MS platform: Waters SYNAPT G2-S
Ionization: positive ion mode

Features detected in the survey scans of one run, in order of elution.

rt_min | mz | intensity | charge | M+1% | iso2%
8.60 | 636.161 | 7.2e3 | - | - | -
8.60 | 209.092 | 6.7e3 | - | - | -
8.60 | 610.259 | 6.6e3 | - | - | -
8.60 | 483.219 | 5.2e3 | - | - | -
8.60 | 456.185 | 4.8e3 | - | - | -
8.60 | 407.074 | 4.7e3 | - | - | -
8.60 | 340.222 | 3.1e3 | - | - | -
8.60 | 412.158 | 3.0e3 | - | - | -
8.60 | 150.058 | 2.8e3 | - | - | -
8.60 | 544.334 | 1.9e3 | - | - | -
8.60 | 611.182 | 1.8e3 | - | - | -
8.60 | 308.090 | 1.7e3 | - | - | -
8.68 | 342.138 | 5.5e3 | - | - | -
8.68 | 291.069 | 4.9e3 | - | - | -
8.68 | 442.168 | 4.4e3 | - | - | -
8.68 | 130.086 | 4.0e3 | - | - | -
8.68 | 404.285 | 3.7e3 | - | - | -
8.68 | 539.221 | 3.7e3 | - | - | -
8.68 | 140.069 | 3.4e3 | - | - | -
8.68 | 725.374 | 3.3e3 | - | - | -
8.68 | 311.131 | 3.0e3 | - | - | -
8.68 | 438.174 | 3.0e3 | - | - | -
8.68 | 465.186 | 3.0e3 | - | - | -
8.68 | 355.157 | 2.9e3 | - | - | -
8.68 | 366.094 | 2.8e3 | - | - | -
8.68 | 542.164 | 1.9e3 | - | - | -
8.68 | 497.233 | 1.4e3 | - | - | -
8.74 | 162.076 | 6.7e3 | - | - | -
8.74 | 567.384 | 5.8e3 | - | - | -
8.74 | 196.096 | 3.6e3 | - | - | -
8.74 | 192.123 | 3.3e3 | - | - | -
8.74 | 518.319 | 3.3e3 | - | - | -
8.74 | 227.103 | 3.3e3 | - | - | -
8.74 | 213.123 | 2.8e3 | - | - | -
8.74 | 310.175 | 2.8e3 | - | - | -
8.74 | 837.380 | 1.7e3 | - | - | -
8.74 | 249.133 | 1.5e3 | - | - | -
8.83 | 383.227 | 5.4e3 | - | - | -
8.83 | 130.050 | 5.0e3 | - | - | -
8.83 | 268.262 | 2.1e3 | - | - | -
8.83 | 230.248 | 1.7e3 | - | - | -
8.89 | 370.098 | 5.2e3 | - | - | -
8.89 | 113.108 | 2.0e3 | - | - | -
8.89 | 411.162 | 1.9e3 | - | - | -
8.95 | 408.054 | 7.5e3 | - | - | -
8.95 | 117.055 | 7.0e3 | - | - | -
8.95 | 282.066 | 6.7e3 | - | - | -
8.95 | 209.038 | 5.9e3 | - | - | -
8.95 | 376.976 | 3.3e3 | - | - | -
8.95 | 182.980 | 2.4e3 | - | - | -
8.95 | 438.046 | 2.4e3 | - | - | -
8.95 | 125.017 | 1.7e3 | - | - | -
8.95 | 458.470 | 1.4e3 | - | - | -
9.03 | 684.200 | 7.4e3 | 1 | 66 | 53
9.03 | 731.728 | 7.2e3 | 3 | 71 | -
9.03 | 246.095 | 3.5e3 | - | - | -
9.03 | 239.113 | 3.3e3 | - | - | -
9.03 | 120.102 | 2.1e3 | - | - | -
9.03 | 122.071 | 1.5e3 | - | - | -
9.03 | 334.337 | 1.4e3 | - | - | -
9.03 | 612.182 | 1.2e3 | - | - | -
9.09 | 208.169 | 4.5e3 | - | - | -
9.09 | 283.121 | 4.3e3 | - | - | -
9.09 | 355.069 | 2.6e3 | - | - | -
9.09 | 265.111 | 2.0e3 | - | - | -
9.09 | 281.050 | 2.0e3 | - | - | -
9.09 | 144.048 | 1.5e3 | - | - | -
9.09 | 240.268 | 1.2e3 | - | - | -
9.09 | 346.309 | 9.1e2 | - | - | -
9.09 | 536.163 | 8.3e2 | - | - | -
9.18 | 195.994 | 6.0e3 | - | - | -
9.18 | 246.932 | 5.3e3 | - | - | -
9.18 | 534.293 | 4.1e3 | - | - | -
9.18 | 381.250 | 3.6e3 | - | - | -
9.18 | 207.023 | 3.0e3 | - | - | -
9.18 | 284.330 | 3.0e3 | - | - | -
9.18 | 222.045 | 2.9e3 | - | - | -
9.18 | 820.297 | 1.7e3 | - | - | -
9.18 | 701.405 | 1.5e3 | - | - | -
9.18 | 409.281 | 1.2e3 | - | - | -
9.18 | 348.324 | 1.0e3 | - | - | -
9.24 | 328.027 | 5.7e3 | - | - | -
9.24 | 787.272 | 5.1e3 | - | - | -
9.24 | 548.150 | 5.1e3 | - | - | -
9.24 | 779.147 | 4.3e3 | 1 | 78 | 66
9.24 | 203.931 | 2.4e3 | - | - | -
9.24 | 365.156 | 1.8e3 | - | - | -
9.24 | 790.325 | 1.6e3 | - | - | -
9.24 | 527.243 | 1.2e3 | - | - | -
9.32 | 550.674 | 6.7e3 | - | - | -
9.32 | 592.608 | 6.1e3 | - | - | -
9.32 | 508.664 | 5.6e3 | - | - | -
9.32 | 407.203 | 4.5e3 | - | - | -
9.32 | 156.042 | 4.2e3 | - | - | -
9.32 | 606.640 | 3.7e3 | - | - | -
9.32 | 510.662 | 3.5e3 | - | - | -
9.32 | 704.617 | 2.8e3 | - | - | -
9.32 | 160.901 | 2.1e3 | - | - | -
9.44 | 311.910 | 7.4e3 | - | - | -
9.44 | 310.018 | 6.7e3 | - | - | -
9.44 | 192.033 | 2.7e3 | - | - | -
9.44 | 222.823 | 2.7e3 | - | - | -
9.52 | 805.671 | 7.6e3 | - | - | -
9.52 | 650.652 | 2.4e3 | - | - | -
9.52 | 514.738 | 1.6e3 | - | - | -
9.59 | 246.004 | 6.1e3 | - | - | -
9.59 | 584.818 | 4.3e3 | - | - | -
9.59 | 836.691 | 4.0e3 | - | - | -
9.59 | 785.706 | 3.2e3 | 1 | 74 | -
9.59 | 772.195 | 2.3e3 | - | - | -
9.59 | 822.702 | 1.8e3 | - | - | -
9.67 | 735.718 | 6.9e3 | - | - | -
9.67 | 250.912 | 5.4e3 | - | - | -
9.67 | 351.067 | 3.5e3 | - | - | -
9.67 | 160.881 | 2.7e3 | - | - | -
9.67 | 715.759 | 1.4e3 | - | - | -
9.67 | 819.678 | 1.0e3 | - | - | -
9.73 | 566.705 | 7.6e3 | - | - | -
9.73 | 468.729 | 7.4e3 | - | - | -
9.73 | 512.737 | 7.3e3 | - | - | -
9.73 | 316.785 | 7.2e3 | - | - | -
9.73 | 746.628 | 7.2e3 | - | - | -
9.73 | 846.603 | 7.0e3 | - | - | -
9.73 | 844.603 | 6.4e3 | - | - | -
9.73 | 748.626 | 5.6e3 | - | - | -
9.73 | 372.751 | 5.6e3 | - | - | -
9.73 | 568.704 | 5.6e3 | - | - | -
9.73 | 528.769 | 5.2e3 | - | - | -
9.73 | 648.649 | 4.6e3 | - | - | -
9.73 | 430.792 | 4.2e3 | - | - | -
9.73 | 664.683 | 4.0e3 | - | - | -
9.73 | 552.673 | 3.5e3 | - | - | -
9.73 | 666.681 | 2.8e3 | - | - | -
9.73 | 416.760 | 1.6e3 | - | - | -
9.81 | 454.696 | 7.5e3 | - | - | -
9.81 | 239.949 | 3.0e3 | - | - | -
9.87 | 243.917 | 4.8e3 | - | - | -
9.87 | 705.132 | 1.6e3 | - | - | -
9.93 | 241.154 | 5.0e3 | - | - | -
9.93 | 369.248 | 5.0e3 | - | - | -
9.93 | 835.358 | 3.0e3 | - | - | -
9.93 | 834.354 | 2.8e3 | - | - | -
9.93 | 610.188 | 2.2e3 | - | - | -
9.93 | 264.107 | 1.9e3 | - | - | -
9.93 | 409.181 | 1.5e3 | - | - | -
9.93 | 439.192 | 1.2e3 | - | - | -
9.93 | 458.469 | 1.2e3 | - | - | -
10.02 | 322.035 | 5.5e3 | - | - | -
10.02 | 284.079 | 5.0e3 | - | - | -
10.02 | 381.249 | 2.7e3 | - | - | -
10.02 | 122.027 | 1.8e3 | - | - | -
10.02 | 248.058 | 1.7e3 | - | - | -
10.02 | 192.123 | 1.7e3 | - | - | -
10.02 | 365.156 | 1.3e3 | - | - | -
10.02 | 334.336 | 1.1e3 | - | - | -
10.02 | 514.533 | 1.1e3 | - | - | -
10.02 | 536.162 | 8.2e2 | - | - | -
10.08 | 754.778 | 4.6e3 | 2 | 85 | -
10.08 | 620.220 | 2.6e3 | - | - | -
10.08 | 307.042 | 1.8e3 | - | - | -
10.08 | 355.069 | 1.8e3 | - | - | -
10.08 | 842.373 | 1.7e3 | - | - | -
10.08 | 361.366 | 1.3e3 | - | - | -
10.16 | 497.233 | 1.0e3 | - | - | -
10.22 | 216.123 | 5.2e3 | - | - | -
10.22 | 527.244 | 4.1e3 | - | - | -
10.22 | 230.097 | 2.8e3 | - | - | -
10.22 | 736.299 | 2.8e3 | - | - | -
10.22 | 178.107 | 2.2e3 | - | - | -
10.22 | 308.217 | 1.4e3 | - | - | -
10.30 | 171.077 | 6.6e3 | - | - | -
10.30 | 283.122 | 6.1e3 | - | - | -
10.30 | 124.087 | 5.7e3 | - | - | -
10.30 | 572.193 | 5.0e3 | - | - | -
10.30 | 213.123 | 4.6e3 | - | - | -
10.30 | 170.092 | 4.4e3 | - | - | -
10.30 | 234.097 | 4.4e3 | - | - | -
10.30 | 265.111 | 2.9e3 | - | - | -
10.30 | 538.204 | 2.2e3 | - | - | -
10.30 | 184.091 | 2.0e3 | - | - | -
10.30 | 122.071 | 2.0e3 | - | - | -
10.30 | 239.113 | 1.4e3 | - | - | -
10.30 | 804.347 | 1.4e3 | - | - | -
10.30 | 357.247 | 1.3e3 | - | - | -
10.30 | 836.232 | 1.2e3 | - | - | -
10.36 | 833.237 | 5.2e3 | - | - | -
10.36 | 170.081 | 4.1e3 | - | - | -
10.36 | 246.181 | 3.5e3 | - | - | -
10.36 | 682.385 | 2.8e3 | - | - | -
10.36 | 280.096 | 1.8e3 | - | - | -
10.36 | 144.048 | 1.6e3 | - | - | -
10.36 | 416.260 | 1.6e3 | - | - | -
10.36 | 429.085 | 1.1e3 | - | - | -
10.43 | 385.039 | 5.0e3 | - | - | -
10.43 | 238.071 | 4.1e3 | - | - | -
10.43 | 250.092 | 3.9e3 | - | - | -
10.43 | 175.071 | 2.8e3 | - | - | -
10.51 | 825.039 | 5.2e3 | - | - | -
10.51 | 238.118 | 4.2e3 | - | - | -
10.51 | 356.084 | 3.5e3 | - | - | -
10.51 | 330.057 | 3.1e3 | - | - | -
10.51 | 825.239 | 3.1e3 | - | - | -
10.51 | 482.307 | 3.0e3 | - | - | -
10.51 | 503.317 | 2.8e3 | - | - | -
10.51 | 255.096 | 2.3e3 | - | - | -
10.51 | 371.238 | 2.3e3 | - | - | -
10.51 | 521.282 | 2.2e3 | - | - | -
10.51 | 300.118 | 2.2e3 | - | - | -
10.51 | 282.108 | 1.9e3 | - | - | -
10.51 | 825.428 | 1.4e3 | - | - | -
10.57 | 684.199 | 6.6e3 | 1 | 66 | 52
10.57 | 144.102 | 5.2e3 | - | - | -
10.57 | 770.375 | 3.4e3 | - | - | -
10.57 | 502.205 | 2.6e3 | - | - | -
10.57 | 373.066 | 2.4e3 | - | - | -
10.57 | 268.051 | 2.1e3 | - | - | -
10.57 | 358.106 | 2.0e3 | - | - | -
10.57 | 836.464 | 1.9e3 | - | - | -
10.57 | 670.292 | 1.6e3 | - | - | -
10.57 | 397.254 | 1.1e3 | - | - | -
10.65 | 832.237 | 6.2e3 | - | - | -
10.65 | 208.169 | 2.9e3 | - | - | -
10.71 | 824.838 | 7.0e3 | - | - | -
10.71 | 834.236 | 5.1e3 | 1 | 48 | -
10.71 | 687.201 | 4.2e3 | - | - | -
10.71 | 429.243 | 2.0e3 | - | - | -
10.71 | 281.050 | 1.7e3 | - | - | -
10.71 | 632.334 | 1.4e3 | - | - | -
10.80 | 612.182 | 1.3e3 | - | - | -
10.86 | 258.134 | 7.2e3 | - | - | -
10.86 | 116.071 | 5.6e3 | - | - | -
10.86 | 180.087 | 5.1e3 | - | - | -
10.86 | 133.061 | 2.3e3 | - | - | -
10.86 | 286.139 | 2.0e3 | - | - | -
10.86 | 611.181 | 1.9e3 | - | - | -
10.86 | 268.263 | 1.5e3 | - | - | -
10.92 | 114.055 | 2.5e3 | - | - | -
11.06 | 268.049 | 5.2e3 | - | - | -
11.15 | 732.844 | 6.7e3 | - | - | -
11.15 | 838.372 | 4.0e3 | - | - | -
11.15 | 300.942 | 3.9e3 | - | - | -
11.15 | 756.369 | 2.5e3 | - | - | -
11.21 | 684.803 | 7.3e3 | - | - | -
11.21 | 756.806 | 6.7e3 | - | - | -
11.29 | 774.342 | 6.6e3 | 1 | 59 | -
11.29 | 282.153 | 6.0e3 | - | - | -
11.29 | 331.110 | 4.3e3 | - | - | -
11.35 | 314.902 | 7.4e3 | - | - | -
11.35 | 698.764 | 7.3e3 | - | - | -
11.35 | 524.176 | 6.5e3 | - | - | -
11.35 | 846.739 | 5.8e3 | - | - | -
11.35 | 829.355 | 4.0e3 | - | - | -
11.56 | 354.138 | 7.1e3 | - | - | -
11.64 | 246.155 | 7.0e3 | - | - | -
11.64 | 825.419 | 3.8e3 | - | - | -
11.64 | 823.393 | 3.2e3 | - | - | -
11.64 | 208.169 | 2.3e3 | - | - | -
11.70 | 760.218 | 5.1e3 | 1 | 60 | -
11.70 | 110.072 | 4.4e3 | - | - | -
11.70 | 834.233 | 3.5e3 | 1 | 70 | -
11.70 | 156.077 | 2.8e3 | - | - | -
11.70 | 840.411 | 2.6e3 | - | - | -
11.70 | 831.389 | 2.2e3 | - | - | -
11.70 | 840.368 | 2.0e3 | - | - | -
11.70 | 687.195 | 2.0e3 | - | - | -
11.79 | 246.080 | 3.9e3 | - | - | -
11.79 | 258.110 | 2.6e3 | - | - | -
11.85 | 134.027 | 5.9e3 | - | - | -
11.85 | 168.065 | 5.9e3 | - | - | -
11.85 | 208.060 | 4.9e3 | - | - | -
11.85 | 163.060 | 4.9e3 | - | - | -
11.85 | 273.107 | 4.6e3 | - | - | -
11.85 | 102.055 | 4.1e3 | - | - | -
11.85 | 225.086 | 3.9e3 | - | - | -
11.85 | 291.118 | 3.8e3 | - | - | -
11.85 | 276.143 | 3.1e3 | - | - | -
11.85 | 297.143 | 2.3e3 | - | - | -
11.85 | 779.383 | 2.0e3 | - | - | -
11.85 | 202.071 | 1.8e3 | - | - | -
11.91 | 292.102 | 7.6e3 | - | - | -
11.91 | 274.091 | 6.2e3 | - | - | -
11.91 | 788.378 | 4.5e3 | - | - | -
11.91 | 216.086 | 3.5e3 | - | - | -
11.91 | 769.384 | 2.0e3 | - | - | -
11.91 | 838.414 | 1.8e3 | - | - | -
12.00 | 818.409 | 7.0e3 | - | - | -
12.00 | 825.397 | 6.8e3 | 1 | 42 | -
12.00 | 158.951 | 6.1e3 | - | - | -
12.00 | 794.396 | 5.2e3 | - | - | -
12.00 | 686.198 | 4.0e3 | - | - | -
12.00 | 792.388 | 3.2e3 | - | - | -
12.00 | 808.405 | 2.8e3 | - | - | -
12.06 | 261.144 | 3.7e3 | - | - | -
12.06 | 745.368 | 1.9e3 | - | - | -
12.14 | 240.232 | 4.0e3 | - | - | -
12.14 | 797.379 | 3.2e3 | 1 | 69 | -
12.14 | 767.374 | 2.8e3 | - | - | -
12.14 | 805.374 | 2.7e3 | - | - | -
12.14 | 793.374 | 2.3e3 | - | - | -
12.14 | 839.388 | 2.1e3 | - | - | -
12.21 | 840.399 | 5.3e3 | - | - | -
12.21 | 820.398 | 3.0e3 | - | - | -
12.29 | 584.156 | 7.6e3 | - | - | -
12.29 | 206.151 | 4.5e3 | - | - | -
12.29 | 333.085 | 4.3e3 | - | - | -
12.29 | 805.392 | 3.5e3 | - | - | -
12.29 | 786.387 | 2.7e3 | - | - | -
12.35 | 832.234 | 6.7e3 | 1 | 61 | -
12.35 | 817.239 | 5.0e3 | - | - | -
12.35 | 799.390 | 4.2e3 | - | - | -
12.35 | 129.103 | 4.1e3 | - | - | -
12.35 | 844.396 | 3.0e3 | - | - | -
12.35 | 827.923 | 2.3e3 | - | - | -
12.35 | 829.415 | 2.1e3 | - | - | -
12.41 | 230.096 | 7.1e3 | - | - | -
12.41 | 397.255 | 5.1e3 | - | - | -
12.41 | 186.106 | 4.8e3 | - | - | -
12.50 | 760.205 | 2.7e3 | - | - | -
12.56 | 273.144 | 6.2e3 | - | - | -
12.64 | 210.089 | 7.4e3 | - | - | -
12.64 | 112.112 | 4.5e3 | - | - | -
12.64 | 114.055 | 4.0e3 | - | - | -
12.64 | 610.181 | 3.6e3 | - | - | -
12.64 | 821.422 | 2.3e3 | - | - | -
12.71 | 828.412 | 5.5e3 | - | - | -
12.71 | 601.330 | 3.3e3 | - | - | -
12.71 | 692.368 | 3.2e3 | - | - | -
12.71 | 847.753 | 2.9e3 | - | - | -
12.71 | 834.253 | 2.8e3 | - | - | -
12.71 | 847.387 | 1.9e3 | - | - | -
12.71 | 827.747 | 1.8e3 | - | - | -
12.79 | 848.247 | 6.0e3 | - | - | -
12.79 | 830.422 | 4.3e3 | 1 | 76 | -
12.79 | 831.898 | 2.5e3 | - | - | -
12.79 | 834.915 | 2.4e3 | 3 | 132 | -
12.79 | 825.421 | 2.3e3 | - | - | -
12.79 | 823.404 | 2.1e3 | - | - | -
12.79 | 845.419 | 2.1e3 | - | - | -
12.79 | 838.915 | 2.0e3 | - | - | -
12.85 | 849.446 | 3.4e3 | - | - | -
12.85 | 833.387 | 2.8e3 | - | - | -
12.85 | 829.388 | 2.5e3 | - | - | -
12.85 | 813.877 | 2.1e3 | - | - | -
13.00 | 812.383 | 4.9e3 | - | - | -
13.14 | 263.159 | 4.3e3 | - | - | -
13.14 | 771.255 | 4.2e3 | - | - | -
13.20 | 813.353 | 3.0e3 | - | - | -
13.20 | 846.433 | 3.0e3 | - | - | -
13.20 | 838.407 | 2.8e3 | - | - | -
13.29 | 825.406 | 2.6e3 | - | - | -
13.29 | 842.684 | 2.2e3 | - | - | -
13.29 | 828.422 | 2.2e3 | - | - | -
13.35 | 357.121 | 3.1e3 | - | - | -
13.41 | 848.418 | 3.9e3 | - | - | -
13.41 | 775.375 | 3.3e3 | - | - | -
13.55 | 793.380 | 3.0e3 | - | - | -
13.64 | 817.962 | 4.4e3 | - | - | -
13.64 | 834.243 | 3.5e3 | - | - | -
13.64 | 824.548 | 3.1e3 | - | - | -
13.70 | 841.748 | 5.8e3 | - | - | -
13.70 | 803.943 | 5.2e3 | - | - | -
13.70 | 822.385 | 4.2e3 | - | - | -
13.70 | 816.099 | 4.1e3 | - | - | -
13.70 | 845.943 | 3.6e3 | - | - | -
13.70 | 756.125 | 3.6e3 | - | - | -
13.70 | 838.024 | 3.5e3 | - | - | -
13.70 | 840.519 | 3.4e3 | - | - | -
13.70 | 843.340 | 3.4e3 | - | - | -
13.70 | 821.427 | 3.3e3 | - | - | -
13.78 | 847.452 | 7.5e3 | - | - | -
13.78 | 791.903 | 7.4e3 | 3 | 81 | -
13.78 | 807.381 | 6.5e3 | - | - | -
13.78 | 842.150 | 6.3e3 | - | - | -
13.78 | 792.401 | 6.0e3 | - | - | -
13.78 | 847.396 | 5.7e3 | - | - | -
13.78 | 835.250 | 5.2e3 | - | - | -
13.78 | 806.380 | 4.9e3 | - | - | -
13.78 | 845.406 | 4.8e3 | - | - | -
13.78 | 842.413 | 4.8e3 | - | - | -
13.78 | 843.991 | 4.6e3 | - | - | -
13.78 | 802.140 | 4.4e3 | - | - | -
13.78 | 679.064 | 4.0e3 | - | - | -
13.78 | 846.062 | 3.7e3 | - | - | -
13.78 | 845.254 | 3.6e3 | - | - | -
13.78 | 679.207 | 3.5e3 | - | - | -
13.78 | 849.850 | 3.4e3 | - | - | -
13.78 | 842.541 | 3.3e3 | - | - | -
13.85 | 763.007 | 7.7e3 | - | - | -
13.85 | 832.650 | 7.4e3 | 2 | 86 | -
13.85 | 767.001 | 7.4e3 | - | - | -
13.85 | 806.002 | 7.2e3 | - | - | -
13.85 | 801.339 | 6.8e3 | - | - | -
13.85 | 765.183 | 6.7e3 | - | - | -
13.85 | 841.549 | 6.5e3 | - | - | -
13.85 | 765.000 | 5.0e3 | - | - | -
13.85 | 765.134 | 4.6e3 | - | - | -
13.85 | 806.198 | 4.6e3 | - | - | -
13.85 | 799.953 | 4.3e3 | - | - | -
13.85 | 786.189 | 4.3e3 | - | - | -
13.85 | 800.530 | 4.1e3 | - | - | -
